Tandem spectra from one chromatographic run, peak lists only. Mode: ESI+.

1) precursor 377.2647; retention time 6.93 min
Ion m/z   Intensity
107.0902  73
123.1188  57
129.0726  57
142.0773  107
149.1346  68
155.0886  59
157.1041  1000
158.1080  125
159.1197  344
160.1201  40
173.1373  57
183.1178  84
195.1206  42
197.1373  133
199.1474  66
209.1328  50
211.1478  83
237.1602  45
250.1730  68
251.1782  124
252.1869  41
375.3031  45

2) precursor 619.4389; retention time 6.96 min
Ion m/z   Intensity
287.9492  29
289.9434  28
291.9397  19
329.9608  18
331.9540  45
333.9509  24
351.9603  29
352.9417  16
373.9620  20
393.9721  98
413.9767  56
415.9726  55
455.9869  84
457.9872  23
475.9910  85
477.9886  181
478.9921  18
520.0020  19
540.0060  537
541.0098  36
558.0176  138
619.4384  1000

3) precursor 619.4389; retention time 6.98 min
Ion m/z   Intensity
168.0027  32
287.9463  52
289.9411  57
291.9369  35
329.9622  38
331.9527  90
349.9664  42
351.9615  113
373.9615  51
391.9744  38
393.9673  186
413.9751  124
415.9718  129
455.9866  210
457.9797  47
475.9926  232
477.9903  361
478.9825  47
540.0059  1000
541.0073  66
558.0178  274
619.4388  967

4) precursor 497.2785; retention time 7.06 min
Ion m/z   Intensity
122.0647  29
153.1379  36
174.1375  32
175.1091  31
183.0139  29
184.0761  168
203.1441  37
238.0796  39
267.1384  32
326.0411  34
351.2786  41
364.3377  31
385.1331  39
386.1588  40
395.2219  31
425.3671  31
441.2132  464
442.2212  154
478.3231  32
494.5799  31
495.5792  43
497.2765  1000

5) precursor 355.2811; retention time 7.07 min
Ion m/z   Intensity
100.1189  67
117.0798  26
282.3193  33
296.3311  842
297.3345  150
338.3781  847
339.3812  208
355.2818  1000

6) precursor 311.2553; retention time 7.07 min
Ion m/z   Intensity
95.0924   46
96.0928   62
99.0679   42
107.0647  51
107.0918  54
111.0454  51
111.0961  91
121.1037  62
143.0888  65
157.0649  47
163.1152  63
177.0940  48
200.2350  41
201.1306  47
231.2075  52
268.2990  42
281.2672  57
293.2061  72
297.2652  45
303.1811  40
309.1788  42
311.2567  1000

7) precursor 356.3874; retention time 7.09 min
Ion m/z   Intensity
100.1176  64
282.3122  21
296.3322  477
297.3329  90
338.3770  1000
339.3803  252
340.3823  25
354.3683  74
354.4041  27
356.3871  193

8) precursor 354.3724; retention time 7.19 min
Ion m/z   Intensity
97.1046   65
100.0793  55
100.1202  51
114.0732  53
115.0459  56
117.0808  63
121.0347  58
148.0974  61
163.0301  53
190.9740  69
241.1257  57
259.1782  61
296.2857  71
296.3279  471
297.3341  176
311.2921  59
326.3279  55
331.3063  54
338.3761  1000
339.3785  112
352.3548  78
354.3710  149

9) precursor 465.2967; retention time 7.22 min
Ion m/z   Intensity
108.0527  41
111.0893  28
123.0868  29
128.1531  39
163.1153  36
181.0553  43
187.0747  27
189.0746  39
205.1296  28
216.9787  39
223.0707  28
234.1240  28
235.1355  28
282.3174  28
368.3670  54
423.2019  30
447.2820  43
450.2943  37
463.2223  28
463.3425  37
463.3740  39
465.2968  1000

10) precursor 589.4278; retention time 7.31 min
Ion m/z   Intensity
411.3618  909
412.3639  194
413.3663  24
429.3709  33
589.4285  1000

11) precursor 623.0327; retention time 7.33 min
Ion m/z   Intensity
289.9417  72
290.9284  55
329.9571  50
331.9528  102
351.9585  76
393.9701  256
395.9645  50
413.9781  128
415.9710  154
455.9877  191
457.9797  70
475.9917  224
477.9899  344
478.9857  51
521.2564  63
538.2545  191
540.0059  1000
541.0099  133
558.0169  297
565.2450  160
566.2512  52
623.0326  970

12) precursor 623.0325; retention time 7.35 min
Ion m/z   Intensity
204.9769  42
289.9421  83
311.9468  44
331.9539  83
351.9627  86
353.9547  48
373.9627  43
391.9718  48
393.9706  196
395.9664  59
413.9785  118
415.9727  144
455.9873  180
457.9828  55
475.9925  219
477.9899  385
478.9885  48
540.0060  1000
541.0093  112
558.0172  342
559.0246  54
623.0330  966

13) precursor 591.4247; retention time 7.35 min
Ion m/z   Intensity
105.0733  35
108.0958  37
121.1042  55
123.1199  57
129.0683  36
135.1206  74
151.1190  41
157.1131  33
163.1142  41
175.1123  55
177.0561  53
201.1262  68
207.1115  46
228.1206  40
229.1532  35
411.3607  1000
412.3642  447
413.3614  88
429.3812  76
430.3716  43
589.4256  263
591.4271  52

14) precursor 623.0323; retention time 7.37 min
Ion m/z   Intensity
269.9365  42
287.9471  39
289.9429  66
290.9262  48
291.9399  39
329.9572  44
331.9515  127
333.9491  42
351.9589  73
353.9550  59
393.9698  217
413.9744  108
415.9715  106
455.9865  195
457.9815  64
475.9931  222
477.9896  345
478.9886  41
540.0054  998
541.0081  116
558.0169  353
623.0314  1000

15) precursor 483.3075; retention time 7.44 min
Ion m/z   Intensity
111.0842  12
228.2674  13
355.2237  30
356.2257  14
357.2380  560
358.1899  11
358.2417  135
375.2625  22
465.3413  23
480.5462  119
481.2857  40
481.5506  115
483.3069  1000

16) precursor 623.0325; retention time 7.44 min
Ion m/z   Intensity
287.9469  46
289.9422  79
290.9258  60
331.9528  121
333.9464  49
351.9599  80
353.9534  54
373.9656  70
391.9727  44
393.9688  237
395.9659  49
413.9748  166
415.9723  151
455.9873  185
457.9824  62
475.9938  216
477.9886  350
478.9868  53
540.0062  1000
541.0088  142
558.0167  332
623.0325  906

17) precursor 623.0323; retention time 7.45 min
Ion m/z   Intensity
245.9375  45
269.9371  48
289.9462  74
291.9379  68
309.9522  45
329.9588  51
331.9521  119
351.9611  95
353.9539  68
393.9690  272
413.9765  123
415.9720  126
455.9866  202
457.9836  55
475.9915  251
477.9873  389
478.9942  45
540.0066  1000
541.0079  129
558.0179  325
559.0222  44
623.0321  922

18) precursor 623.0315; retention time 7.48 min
Ion m/z   Intensity
269.9357  42
287.9498  39
289.9441  77
290.9287  56
291.9378  41
329.9583  73
331.9538  147
333.9468  63
351.9585  113
353.9543  43
393.9678  224
413.9762  189
415.9725  136
455.9879  185
457.9821  65
475.9924  245
477.9879  367
478.9880  50
540.0054  1000
541.0082  128
558.0172  300
623.0324  847

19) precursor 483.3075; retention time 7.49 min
Ion m/z   Intensity
135.0863  52
146.0718  50
165.1275  58
189.1620  50
207.1181  57
228.2652  52
229.0567  52
230.2722  72
258.1120  52
275.1271  53
293.2047  108
355.2205  160
357.2356  473
358.2431  219
382.3653  51
402.3978  65
404.4344  51
480.5471  716
481.2784  251
481.3646  51
481.5487  504
483.3065  1000

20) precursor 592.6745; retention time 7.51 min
Ion m/z   Intensity
107.0206  12
177.1307  10
202.1077  12
208.1830  10
235.1849  9
248.1475  10
284.3228  12
340.3972  14
350.2639  9
411.3613  10
487.2700  16
488.2629  19
490.2546  11
503.2553  13
531.2363  24
532.2378  31
533.2517  14
548.3422  9
589.4271  10
590.5867  16
590.6564  41
592.6741  1000

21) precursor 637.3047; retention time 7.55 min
Ion m/z   Intensity
147.1184  97
148.1217  26
189.1643  24
239.0463  114
260.9973  27
295.1099  41
337.0218  517
338.0285  64
393.0849  620
394.0883  94
395.0939  25
449.1464  20
469.1170  114
470.1219  36
525.1791  484
526.1775  143
527.1876  25
581.2413  1000
582.2441  291
583.2488  71
637.3076  217

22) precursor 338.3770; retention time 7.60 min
Ion m/z   Intensity
97.1059   27
109.1102  17
125.1016  19
184.0716  15
191.1145  15
193.1591  23
223.1030  20
321.2232  18
336.3589  49
338.3754  1000

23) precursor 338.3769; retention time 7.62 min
Ion m/z   Intensity
97.0671   16
109.1060  15
119.0929  17
125.0981  14
133.1031  16
145.0170  14
161.0794  16
181.1602  22
190.1011  15
227.0862  17
279.1161  15
296.1573  19
323.2829  16
336.1835  18
336.3629  46
338.3786  1000

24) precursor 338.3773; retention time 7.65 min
Ion m/z   Intensity
145.0501  32
155.0740  22
159.1239  20
161.0983  26
211.2201  28
336.3591  42
338.3773  1000

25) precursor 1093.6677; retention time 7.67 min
Ion m/z   Intensity
333.2021  49
589.3337  71
627.3495  50
739.4371  70
753.4570  83
755.4371  48
769.4553  51
771.4682  47
773.4448  84
787.4664  96
788.4731  47
899.5519  73
931.5682  73
932.5815  50
933.5581  257
934.5580  119
935.5601  70
947.5688  112
948.5793  70
1006.5828 55
1059.6519 60
1093.6675 1000

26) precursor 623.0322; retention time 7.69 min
Ion m/z   Intensity
184.0738  58
289.9436  65
291.9397  40
331.1891  53
331.9537  106
333.9490  40
351.9590  79
353.9550  59
373.9615  46
393.9702  225
413.9749  139
415.9723  172
455.9867  200
457.9836  63
475.9921  210
477.9890  353
478.9897  55
540.0058  1000
541.0097  143
558.0162  341
559.0170  40
623.0322  975

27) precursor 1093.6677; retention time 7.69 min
Ion m/z   Intensity
333.2028  107
589.3324  113
590.3348  108
627.3567  119
629.3516  92
643.3552  105
653.3641  90
667.6427  106
739.4458  108
740.4490  106
755.4401  97
755.4739  107
771.4698  135
773.4408  89
773.4750  100
931.5761  90
933.5688  302
934.5897  104
947.5707  114
1005.5912 90
1091.6440 142
1093.6697 1000

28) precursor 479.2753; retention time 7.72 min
Ion m/z   Intensity
97.0324   73
109.1059  81
125.0675  78
137.1024  66
149.1004  94
163.1127  89
186.0970  69
189.1302  105
200.2126  70
206.1246  61
206.2114  64
207.0971  212
227.1801  68
247.1345  71
252.0479  59
256.2978  100
355.2266  456
355.3253  73
356.2277  85
358.2325  62
477.3220  100
479.2784  1000

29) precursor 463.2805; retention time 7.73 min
Ion m/z   Intensity
187.1525  10
273.2622  10
355.2226  449
356.2254  114
357.2302  21
373.2280  25
463.2813  1000

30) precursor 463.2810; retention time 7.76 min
Ion m/z   Intensity
112.0838  17
123.1232  25
151.1114  17
166.0525  19
194.1261  25
195.1381  31
202.1098  17
210.1884  19
279.2282  20
296.1064  18
311.2587  18
332.1475  18
335.2206  27
355.1812  37
355.2242  479
356.2309  85
357.2297  27
380.4067  21
395.3334  19
407.2447  19
461.3548  41
463.2785  1000

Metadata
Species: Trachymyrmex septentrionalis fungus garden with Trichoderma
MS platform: impact
Run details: extract: dichloromethane-methanol 2:1; material: fungus garden
Project: Trachymyrmex septentrionalis fungus garden colonized with Trichoderma sp JKS1879 JKS1921 and JKS1884
MassIVE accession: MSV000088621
